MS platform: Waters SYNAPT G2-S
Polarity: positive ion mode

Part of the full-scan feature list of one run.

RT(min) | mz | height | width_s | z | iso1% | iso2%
0.84 | 223.072 | 7.0e2 | 10 | - | - | -
0.84 | 228.084 | 6.2e2 | 9 | - | - | -
0.84 | 243.134 | 6.1e2 | 9 | - | - | -
0.84 | 201.033 | 5.2e2 | 6 | - | - | -
0.84 | 358.112 | 4.8e2 | 14 | - | - | -
0.86 | 180.052 | 7.2e3 | 7 | - | - | -
0.86 | 170.045 | 6.4e3 | 3 | - | - | -
0.86 | 256.082 | 6.2e3 | 5 | - | - | -
0.86 | 210.038 | 5.9e3 | 3 | - | - | -
0.86 | 124.040 | 5.5e3 | 7 | - | - | -
0.86 | 167.071 | 5.3e3 | 6 | - | - | -
0.86 | 217.118 | 3.8e3 | 5 | - | - | -
0.86 | 456.153 | 3.5e3 | 5 | - | - | -
0.86 | 474.164 | 2.7e3 | 5 | - | - | -
0.86 | 245.150 | 2.2e3 | 5 | - | - | -
0.86 | 275.159 | 1.8e3 | 6 | - | - | -
0.86 | 204.087 | 1.7e3 | 7 | - | - | -
0.86 | 198.087 | 1.5e3 | 9 | - | - | -
0.86 | 288.119 | 1.5e3 | 10 | - | - | -
0.86 | 180.114 | 1.5e3 | 7 | - | - | -
0.86 | 617.241 | 1.3e3 | 7 | - | - | -
0.86 | 212.092 | 1.3e3 | 8 | - | - | -
0.86 | 220.062 | 1.1e3 | 6 | - | - | -
0.86 | 149.061 | 8.6e2 | 6 | - | - | -
0.86 | 198.114 | 8.4e2 | 4 | - | - | -
0.86 | 356.059 | 7.2e2 | 11 | - | - | -
0.86 | 501.084 | 6.7e2 | 4 | - | - | -
0.86 | 245.125 | 5.7e2 | 15 | - | - | -
0.88 | 238.094 | 8.4e3 | 4 | 1 | 15 | -
0.88 | 200.038 | 6.9e3 | 4 | - | - | -
0.88 | 383.094 | 5.8e3 | 4 | - | - | -
0.88 | 218.048 | 5.5e3 | 4 | - | - | -
0.88 | 399.068 | 4.5e3 | 4 | - | - | -
0.88 | 326.124 | 3.3e3 | 5 | - | - | -
0.88 | 164.057 | 2.9e3 | 6 | - | - | -
0.88 | 223.108 | 2.2e3 | 7 | - | - | -
0.88 | 100.076 | 1.9e3 | 8 | - | - | -
0.88 | 378.139 | 1.9e3 | 4 | - | - | -
0.88 | 253.118 | 1.9e3 | 6 | - | - | -
0.88 | 220.083 | 1.6e3 | 4 | - | - | -
0.88 | 261.019 | 1.4e3 | 4 | - | - | -
0.88 | 275.007 | 1.3e3 | 4 | - | - | -
0.88 | 472.145 | 1.3e3 | 8 | - | - | -
0.88 | 306.156 | 1.1e3 | 7 | - | - | -
0.88 | 275.123 | 9.3e2 | 9 | - | - | -
0.88 | 355.063 | 9.2e2 | 15 | - | - | -
0.88 | 379.045 | 8.4e2 | 6 | - | - | -
0.88 | 107.049 | 7.9e2 | 5 | - | - | -
0.88 | 350.181 | 7.5e2 | 9 | - | - | -
0.88 | 202.071 | 7.4e2 | 9 | - | - | -
0.88 | 135.044 | 7.4e2 | 8 | - | - | -
0.89 | 215.103 | 8.1e3 | 5 | - | - | -
0.89 | 156.066 | 6.2e3 | 4 | - | - | -
0.89 | 213.124 | 6.0e3 | 13 | - | - | -
0.89 | 289.140 | 5.1e3 | 5 | - | - | -
0.89 | 225.085 | 3.0e3 | 4 | - | - | -
0.89 | 191.037 | 2.9e3 | 7 | - | - | -
0.89 | 354.079 | 2.5e3 | 5 | - | - | -
0.89 | 119.016 | 2.3e3 | 5 | - | - | -
0.89 | 229.031 | 2.3e3 | 3 | - | - | -
0.89 | 197.092 | 2.1e3 | 4 | - | - | -
0.89 | 143.082 | 1.9e3 | 4 | - | - | -
0.89 | 179.081 | 1.6e3 | 13 | - | - | -
0.89 | 347.155 | 1.6e3 | 8 | - | - | -
0.89 | 157.097 | 1.5e3 | 8 | - | - | -
0.89 | 332.097 | 1.5e3 | 5 | - | - | -
0.89 | 370.052 | 1.2e3 | 7 | - | - | -
0.89 | 270.109 | 1.0e3 | 14 | - | - | -
0.89 | 204.065 | 8.3e2 | 5 | - | - | -
0.89 | 209.092 | 8.1e2 | 18 | - | - | -
0.89 | 118.087 | 6.6e2 | 9 | - | - | -
0.89 | 275.069 | 6.3e2 | 8 | - | - | -
0.89 | 277.085 | 5.8e2 | 7 | - | - | -
0.89 | 126.022 | 3.8e2 | 29 | - | - | -
0.91 | 177.102 | 8.2e3 | 4 | - | - | -
0.91 | 262.038 | 8.1e3 | 4 | - | - | -
0.91 | 200.103 | 7.8e3 | 4 | - | - | -
0.91 | 160.076 | 7.7e3 | 3 | - | - | -
0.91 | 216.032 | 7.5e3 | 4 | - | - | -
0.91 | 231.084 | 5.7e3 | 7 | - | - | -
0.91 | 343.161 | 2.9e3 | 4 | - | - | -
0.91 | 208.063 | 2.6e3 | 12 | - | - | -
0.91 | 400.084 | 2.6e3 | 4 | - | - | -
0.91 | 143.034 | 2.5e3 | 5 | - | - | -
0.91 | 180.102 | 2.5e3 | 6 | - | - | -
0.91 | 226.107 | 2.3e3 | 5 | - | - | -
0.91 | 223.021 | 1.9e3 | 4 | - | - | -
0.91 | 176.092 | 1.9e3 | 6 | - | - | -
0.91 | 195.025 | 1.4e3 | 4 | - | - | -
0.91 | 200.128 | 1.1e3 | 4 | - | - | -
0.91 | 214.108 | 5.9e2 | 14 | - | - | -
0.91 | 137.108 | 5.1e2 | 4 | - | - | -
0.93 | 135.056 | 5.3e3 | 3 | - | - | -
0.93 | 187.108 | 4.6e3 | 4 | - | - | -
0.93 | 198.075 | 2.6e3 | 9 | - | - | -
0.93 | 124.076 | 2.2e3 | 9 | - | - | -
0.93 | 227.139 | 2.0e3 | 8 | - | - | -
0.93 | 329.145 | 2.0e3 | 8 | - | - | -
0.93 | 285.085 | 1.8e3 | 4 | - | - | -
0.93 | 212.103 | 1.7e3 | 4 | - | - | -
0.93 | 141.102 | 1.6e3 | 3 | - | - | -
0.93 | 338.088 | 1.2e3 | 4 | - | - | -
0.93 | 310.099 | 1.1e3 | 9 | - | - | -
0.93 | 319.100 | 7.7e2 | 6 | - | - | -
0.93 | 183.077 | 5.2e2 | 5 | - | - | -
0.95 | 269.111 | 4.8e3 | 4 | - | - | -
0.95 | 286.140 | 4.7e3 | 4 | - | - | -
0.95 | 229.118 | 4.4e3 | 7 | 1 | 18 | -
0.95 | 221.092 | 3.1e3 | 3 | - | - | -
0.95 | 169.097 | 2.6e3 | 6 | - | - | -
0.95 | 256.093 | 2.3e3 | 4 | - | - | -
0.95 | 183.113 | 2.3e3 | 7 | - | - | -
0.95 | 158.081 | 2.3e3 | 5 | - | - | -
0.95 | 228.085 | 2.1e3 | 5 | - | - | -
0.95 | 343.064 | 2.0e3 | 4 | - | - | -
0.95 | 242.065 | 1.9e3 | 6 | - | - | -
0.95 | 145.050 | 1.8e3 | 5 | - | - | -
0.95 | 605.168 | 1.4e3 | 3 | - | - | -
0.95 | 272.071 | 1.0e3 | 5 | - | - | -
0.95 | 269.125 | 9.0e2 | 7 | - | - | -
0.95 | 230.045 | 7.5e2 | 5 | - | - | -
0.95 | 600.212 | 6.5e2 | 6 | - | - | -
0.95 | 330.118 | 6.1e2 | 5 | - | - | -
0.95 | 208.097 | 4.7e2 | 10 | - | - | -
0.95 | 327.068 | 4.3e2 | 12 | - | - | -
0.95 | 123.092 | 3.8e2 | 6 | - | - | -
0.96 | 421.084 | 5.6e3 | 4 | - | - | -
0.96 | 163.061 | 3.2e3 | 4 | - | - | -
0.96 | 142.050 | 2.9e3 | 3 | - | - | -
0.96 | 278.124 | 2.6e3 | 5 | - | - | -
0.96 | 185.042 | 2.4e3 | 9 | - | - | -
0.96 | 139.050 | 2.2e3 | 3 | - | - | -
0.96 | 162.055 | 2.0e3 | 4 | - | - | -
0.96 | 416.154 | 1.8e3 | 5 | - | - | -
0.96 | 483.085 | 1.7e3 | 5 | - | - | -
0.96 | 110.061 | 1.6e3 | 5 | - | - | -
0.96 | 349.072 | 1.6e3 | 5 | - | - | -
0.96 | 184.108 | 1.6e3 | 6 | - | - | -
0.96 | 363.061 | 1.3e3 | 6 | - | - | -
0.96 | 361.037 | 1.3e3 | 5 | - | - | -
0.96 | 773.340 | 1.3e3 | 3 | - | - | -
0.96 | 166.050 | 1.1e3 | 8 | - | - | -
0.96 | 305.044 | 1.0e3 | 6 | - | - | -
0.96 | 181.097 | 9.5e2 | 17 | - | - | -
0.96 | 381.081 | 6.5e2 | 11 | - | - | -
0.96 | 291.155 | 5.9e2 | 12 | - | - | -
0.96 | 402.127 | 5.1e2 | 8 | - | - | -
0.96 | 313.150 | 5.0e2 | 4 | - | - | -
0.96 | 121.040 | 3.8e2 | 4 | - | - | -
0.98 | 128.071 | 8.7e3 | 5 | 1 | 6 | -
0.98 | 283.140 | 7.2e3 | 5 | - | - | -
0.98 | 258.108 | 3.3e3 | 3 | - | - | -
0.98 | 226.119 | 2.7e3 | 5 | - | - | -
0.98 | 370.172 | 1.6e3 | 4 | - | - | -
0.98 | 515.208 | 1.4e3 | 4 | - | - | -
0.98 | 196.097 | 1.3e3 | 7 | - | - | -
0.98 | 148.076 | 9.8e2 | 8 | - | - | -
0.98 | 254.149 | 9.6e2 | 9 | - | - | -
0.98 | 610.197 | 8.2e2 | 4 | - | - | -
0.98 | 159.066 | 8.2e2 | 5 | - | - | -
0.98 | 265.128 | 5.9e2 | 5 | - | - | -
0.98 | 224.104 | 5.6e2 | 20 | - | - | -
1.00 | 178.090 | 6.7e3 | 4 | - | - | -
1.00 | 185.092 | 3.5e3 | 3 | - | - | -
1.00 | 167.082 | 2.5e3 | 4 | - | - | -
1.00 | 211.108 | 2.2e3 | 8 | - | - | -
1.00 | 149.071 | 1.7e3 | 4 | - | - | -
1.00 | 274.093 | 1.2e3 | 6 | - | - | -
1.00 | 256.118 | 9.1e2 | 10 | - | - | -
1.00 | 270.098 | 6.0e2 | 9 | - | - | -
1.00 | 164.038 | 4.8e2 | 10 | - | - | -
1.00 | 312.156 | 4.7e2 | 14 | - | - | -
1.00 | 132.045 | 4.6e2 | 6 | - | - | -
1.00 | 178.950 | 4.4e2 | 12 | - | - | -
1.00 | 241.119 | 4.1e2 | 13 | - | - | -
1.00 | 231.160 | 4.1e2 | 10 | - | - | -
1.00 | 129.015 | 4.0e2 | 19 | - | - | -
1.01 | 215.139 | 3.4e3 | 4 | - | - | -
1.01 | 259.165 | 3.2e3 | 3 | - | - | -
1.01 | 442.097 | 3.0e3 | 3 | - | - | -
1.01 | 210.076 | 2.1e3 | 5 | - | - | -
1.01 | 196.059 | 1.8e3 | 4 | - | - | -
1.01 | 194.081 | 1.7e3 | 4 | - | - | -
1.01 | 206.102 | 1.5e3 | 6 | - | - | -
1.01 | 270.094 | 1.5e3 | 4 | - | - | -
1.01 | 169.134 | 1.4e3 | 4 | - | - | -
1.01 | 250.074 | 1.3e3 | 4 | - | - | -
1.01 | 187.019 | 1.2e3 | 8 | - | - | -
1.01 | 180.087 | 1.1e3 | 5 | - | - | -
1.01 | 371.058 | 1.0e3 | 9 | - | - | -
1.01 | 160.134 | 9.9e2 | 4 | - | - | -
1.01 | 389.168 | 9.2e2 | 5 | - | - | -
1.01 | 230.102 | 6.1e2 | 5 | - | - | -
1.01 | 291.895 | 5.2e2 | 10 | - | - | -
1.01 | 308.893 | 5.2e2 | 15 | - | - | -
1.01 | 369.042 | 4.7e2 | 16 | - | - | -
1.03 | 172.097 | 7.0e3 | 5 | - | - | -
1.03 | 130.086 | 6.6e3 | 5 | 1 | 6 | -
1.03 | 126.092 | 4.9e3 | 4 | - | - | -
1.03 | 225.124 | 4.5e3 | 5 | - | - | -
